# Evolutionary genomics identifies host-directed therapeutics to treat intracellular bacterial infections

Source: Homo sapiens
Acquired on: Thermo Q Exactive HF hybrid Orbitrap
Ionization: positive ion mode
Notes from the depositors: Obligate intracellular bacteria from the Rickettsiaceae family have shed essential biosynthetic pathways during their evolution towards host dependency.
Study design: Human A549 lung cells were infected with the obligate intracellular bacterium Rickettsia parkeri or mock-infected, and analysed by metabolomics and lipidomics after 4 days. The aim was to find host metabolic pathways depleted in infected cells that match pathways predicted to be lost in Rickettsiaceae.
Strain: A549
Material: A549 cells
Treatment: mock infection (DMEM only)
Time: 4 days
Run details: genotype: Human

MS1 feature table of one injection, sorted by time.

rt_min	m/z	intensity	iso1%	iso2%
10.24	184.066	2.6e5	-	-
10.25	77.039	5.1e5	-	-
10.25	214.105	4.6e5	-	-
10.26	322.993	2.8e6	7	-
10.26	422.036	1.1e6	9	-
10.26	403.999	6.0e5	-	-
10.26	97.028	3.8e5	-	-
10.26	680.999	3.0e5	-	-
10.26	371.604	2.7e5	-	-
10.26	184.064	2.5e5	-	-
10.26	581.041	1.8e6	16	7
10.26	603.010	1.0e6	29	21
10.26	66.451	5.6e5	-	-
10.26	444.220	3.1e5	45	-
10.26	66.452	2.9e5	-	-
10.26	149.514	2.6e5	-	-
10.27	364.187	4.4e5	-	-
10.27	567.294	2.4e5	54	-
10.28	180.621	2.5e5	-	-
10.29	779.427	3.0e5	-	-
10.29	74.060	5.4e5	-	-
10.29	484.518	5.0e5	-	-
10.29	565.270	4.2e5	-	-
10.29	565.104	4.1e5	77	-
10.29	265.016	3.6e5	-	-
10.29	484.375	2.9e5	-	-
10.30	82.537	7.1e5	-	-
10.30	484.804	4.3e5	-	-
10.31	214.147	3.2e5	-	-
10.31	95.049	1.3e6	-	-
10.32	484.661	3.9e5	-	-
10.33	179.048	5.2e5	-	-
10.33	243.074	3.1e5	-	-
10.33	640.045	3.0e5	28	-
10.34	100.076	1.9e6	-	-
10.38	425.044	4.7e5	20	-
10.38	587.618	2.5e5	78	-
10.38	93.074	1.1e6	-	-
10.39	823.428	3.6e5	34	-
10.42	88.076	8.3e5	-	-
10.42	823.762	4.7e5	-	-
10.42	362.985	2.7e5	-	-
10.43	358.030	1.3e6	7	-
10.43	824.096	2.9e5	-	-
10.43	705.939	2.5e5	-	-
10.43	706.369	2.5e5	-	-
10.43	84.960	9.5e5	-	-
10.43	823.595	5.4e5	75	-
10.43	706.082	4.3e5	-	-
10.43	706.225	3.2e5	-	-
10.44	214.149	2.5e5	-	-
10.45	143.997	1.0e6	-	-
10.46	185.023	4.5e5	-	-
10.46	218.984	4.4e5	-	-
10.47	100.076	2.1e6	-	-
10.50	214.080	1.1e6	-	-
10.54	61.040	1.3e6	-	-
10.56	106.086	1.1e6	-	-
10.56	827.922	3.3e5	-	-
10.57	444.031	2.8e5	-	-
10.59	828.256	3.6e5	-	-
10.61	100.076	2.2e6	-	-
10.62	88.076	9.2e5	-	-
10.62	828.422	2.5e5	-	-
10.63	828.089	3.9e5	-	-
10.63	214.034	3.5e5	-	-
10.64	114.091	9.1e5	-	-
10.64	600.919	3.8e5	-	-
10.64	106.086	9.8e5	8	-
10.64	606.920	8.8e5	-	-
10.64	623.946	6.7e5	-	-
10.66	95.049	1.7e6	-	-
10.68	74.096	9.5e5	-	-
10.68	60.045	2.7e5	-	-
10.68	196.174	4.1e5	-	-
10.68	102.128	3.2e5	-	-
10.68	617.946	2.5e5	-	-
10.73	537.661	6.6e5	42	-
10.73	214.033	3.4e5	-	-
10.75	74.096	8.5e5	5	-
10.77	599.667	3.4e5	-	-
10.78	100.076	2.2e6	-	-
10.79	599.165	9.1e5	18	-
10.80	100.076	2.0e6	-	-
10.80	95.049	1.7e6	-	-
10.82	214.031	3.6e5	-	-
10.83	74.060	6.1e5	-	-
10.83	84.960	3.0e5	-	-
10.84	100.076	2.1e6	-	-
10.85	841.868	2.5e5	-	-
10.91	98.984	2.8e5	-	-
10.93	100.076	2.2e6	-	-
10.93	95.049	1.9e6	-	-
10.93	112.112	4.6e5	-	-
10.93	828.421	2.7e5	-	-
10.94	214.067	2.5e5	-	-
10.95	61.040	1.6e6	-	-
10.96	129.139	6.9e5	-	-
10.97	61.040	1.5e6	-	-
10.99	61.040	1.5e6	-	-
11.00	88.076	1.4e6	-	-
11.00	93.074	9.1e5	-	-
11.00	86.060	2.4e5	-	-
11.01	102.128	2.9e5	-	-
11.03	95.049	1.8e6	-	-
11.05	77.039	7.8e5	-	-
11.05	214.033	4.3e5	-	-
11.05	105.045	2.7e5	-	-
11.06	93.074	8.6e5	-	-
11.07	95.049	1.9e6	-	-
11.08	95.049	2.1e6	-	-
11.10	61.040	1.7e6	-	-
11.10	106.086	1.5e6	-	-
11.10	93.074	1.1e6	-	-
11.11	100.076	2.3e6	-	-
11.12	142.004	2.5e5	-	-
11.14	88.076	1.6e6	-	-
11.16	214.145	3.4e5	-	-
11.18	100.076	2.4e6	-	-
11.19	61.040	1.6e6	-	-
11.21	74.060	7.8e5	-	-
11.23	214.080	1.2e6	-	-
11.24	142.004	2.5e5	-	-
11.25	214.029	3.1e5	-	-
11.30	74.060	8.0e5	-	-
11.31	114.091	1.0e6	-	-
11.31	70.065	2.5e5	-	-
11.32	61.040	1.8e6	-	-
11.33	100.076	2.4e6	-	-
11.33	74.096	1.1e6	-	-
11.33	214.112	2.4e5	-	-
11.35	841.867	2.6e5	-	-
11.35	214.067	2.7e5	-	-
11.37	95.049	2.3e6	-	-
11.37	102.055	5.0e5	-	-
11.39	214.032	3.7e5	-	-
11.43	114.091	1.0e6	-	-
11.43	93.074	1.1e6	-	-
11.43	74.096	9.3e5	-	-
11.43	74.060	8.6e5	-	-
11.45	95.049	2.4e6	-	-
11.46	100.076	2.3e6	-	-
11.46	214.144	3.0e5	-	-
11.48	74.060	9.0e5	-	-
11.49	100.076	2.4e6	-	-
11.50	88.076	2.1e6	-	-
11.50	106.086	1.7e6	-	-
11.50	74.060	9.5e5	-	-
11.51	61.040	1.8e6	-	-
11.51	93.074	1.0e6	-	-
11.52	74.096	1.0e6	-	-
11.52	114.091	1.0e6	-	-
11.53	214.067	2.6e5	-	-
11.57	61.040	1.8e6	-	-
11.60	841.782	2.5e5	-	-
11.61	106.086	1.8e6	-	-
11.62	74.096	1.0e6	7	-
11.63	88.076	2.4e6	-	-
11.63	95.049	2.7e6	-	-
11.64	214.148	3.8e5	-	-
11.65	126.055	3.1e5	-	-
11.65	107.070	2.9e5	-	-
11.65	142.004	2.8e5	-	-
11.65	61.040	1.8e6	-	-
11.65	86.096	3.9e5	-	-
11.65	841.700	3.9e5	-	-
11.67	214.030	3.2e5	-	-
11.67	100.076	2.4e6	-	-
11.68	842.033	3.0e5	-	-
11.69	100.076	2.1e6	-	-
11.69	214.067	2.6e5	-	-
11.72	61.040	2.0e6	-	-
11.72	842.117	3.9e5	-	-
11.72	88.076	2.3e6	-	-
11.72	114.091	1.1e6	-	-
11.75	74.060	9.2e5	-	-
11.75	214.149	2.9e5	-	-
11.78	214.147	3.6e5	-	-
11.78	214.029	2.7e5	-	-
11.79	95.049	2.3e6	-	-
11.79	61.040	2.1e6	-	-
11.79	841.867	6.7e5	-	-
11.80	61.040	1.7e6	-	-
11.82	88.076	2.2e6	-	-
11.83	106.086	1.4e6	-	-
11.83	841.951	6.1e5	-	-
11.83	214.033	4.0e5	-	-
11.84	114.091	1.1e6	-	-
11.85	842.117	4.8e5	-	-
11.85	841.700	4.8e5	-	-
11.86	61.040	2.0e6	-	-
11.88	841.534	2.5e5	-	-
11.90	74.096	9.0e5	-	-
11.90	88.076	1.8e6	-	-
11.94	100.076	2.1e6	-	-
11.94	61.040	1.6e6	-	-
11.98	93.074	9.4e5	-	-
11.99	95.049	2.0e6	-	-
11.99	61.040	2.0e6	-	-
11.99	102.128	2.9e5	-	-
11.99	74.096	9.7e5	-	-
